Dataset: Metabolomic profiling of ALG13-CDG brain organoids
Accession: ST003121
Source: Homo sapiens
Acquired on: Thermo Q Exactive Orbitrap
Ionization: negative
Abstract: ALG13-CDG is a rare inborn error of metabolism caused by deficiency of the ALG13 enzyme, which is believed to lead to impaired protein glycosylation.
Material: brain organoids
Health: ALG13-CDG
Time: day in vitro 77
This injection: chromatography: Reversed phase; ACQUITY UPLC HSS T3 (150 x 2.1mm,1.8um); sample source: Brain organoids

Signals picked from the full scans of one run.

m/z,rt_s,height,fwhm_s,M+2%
115.921,700,2.6e7,2,-
115.921,702,3.4e7,4,-
87.009,702,3.3e7,8,-
141.017,702,3.2e7,4,-
116.929,702,2.8e7,3,-
116.929,703,2.3e7,3,-
115.921,704,2.6e7,3,-
141.017,705,3.2e7,2,-
141.017,706,2.9e7,3,-
87.009,706,2.7e7,4,-
87.045,707,2.1e7,2,-
116.929,708,2.5e7,4,-
87.045,708,2.3e7,2,-
116.929,710,2.6e7,4,-
87.009,711,2.7e7,6,-
115.921,712,2.9e7,5,-
141.017,712,2.8e7,5,-
117.056,712,2.3e7,10,1
115.921,714,2.7e7,2,-
116.929,716,2.0e7,3,-
87.009,716,2.3e7,17,-
219.107,718,2.2e7,3,-
115.921,719,2.7e7,5,-
218.103,722,4.3e8,10,1
437.214,722,3.7e7,9,3
115.921,722,2.9e7,11,-
101.025,725,2.3e7,12,-
87.045,726,4.8e7,5,-
87.045,728,5.2e7,5,-
101.025,730,2.4e7,4,-
116.929,732,2.0e7,2,-
87.045,735,6.4e7,6,-
116.929,735,2.2e7,8,-
101.025,738,2.9e7,3,-
115.921,738,2.8e7,4,-
101.024,741,3.3e7,3,-
87.045,742,7.6e7,2,-
101.025,742,3.4e7,10,-
115.921,742,2.8e7,2,-
101.024,743,3.0e7,2,-
87.045,744,7.4e7,2,-
87.045,746,8.7e7,4,-
115.921,748,3.0e7,8,-
116.929,748,2.1e7,17,-
141.017,749,2.5e7,8,-
115.921,750,2.5e7,3,-
141.017,750,2.2e7,2,-
101.024,752,2.8e7,3,-
115.921,753,2.7e7,3,-
87.045,753,1.1e8,8,-
101.025,754,2.8e7,2,-
115.921,756,2.5e7,2,-
101.025,756,2.5e7,3,-
87.045,760,1.0e8,3,-
141.017,760,2.5e7,9,-
116.929,760,1.9e7,5,-
87.045,761,1.1e8,2,-
115.921,765,2.6e7,5,-
141.017,765,2.5e7,6,-
87.045,766,1.1e8,3,-
87.045,767,1.2e8,2,-
87.045,771,1.3e8,2,-
87.045,772,1.3e8,5,-
115.921,774,2.9e7,6,-
87.045,775,1.4e8,2,-
87.045,776,1.5e8,5,-
115.921,778,2.9e7,5,-
141.017,779,2.7e7,16,-
87.045,780,1.5e8,2,-
115.921,783,2.9e7,6,-
116.929,783,2.0e7,16,-
87.045,785,1.5e8,2,-
115.921,785,2.6e7,3,-
141.017,785,2.4e7,3,-
87.045,786,1.6e8,11,-
87.045,789,1.4e8,2,-
87.045,790,1.4e8,10,-
115.921,790,2.5e7,10,-
117.019,791,1.8e7,3,-
117.019,793,3.2e7,2,-
117.019,794,5.8e7,3,-
117.019,797,1.5e8,3,-
112.986,798,1.9e7,4,-
117.019,800,1.5e8,2,1
117.019,801,1.7e8,7,-
141.017,801,2.2e7,3,-
141.017,803,2.2e7,2,-
112.986,804,6.8e7,6,-
141.017,806,2.4e7,6,-
115.921,806,2.1e7,2,-
112.986,806,5.7e7,6,-
87.045,811,8.2e7,3,-
141.017,811,2.4e7,7,-
115.921,811,2.4e7,7,-
87.045,814,7.3e7,3,-
115.921,815,2.4e7,6,-
141.017,816,2.5e7,12,-
87.045,816,7.1e7,9,-
116.929,817,1.8e7,25,-
115.040,821,1.8e7,10,-
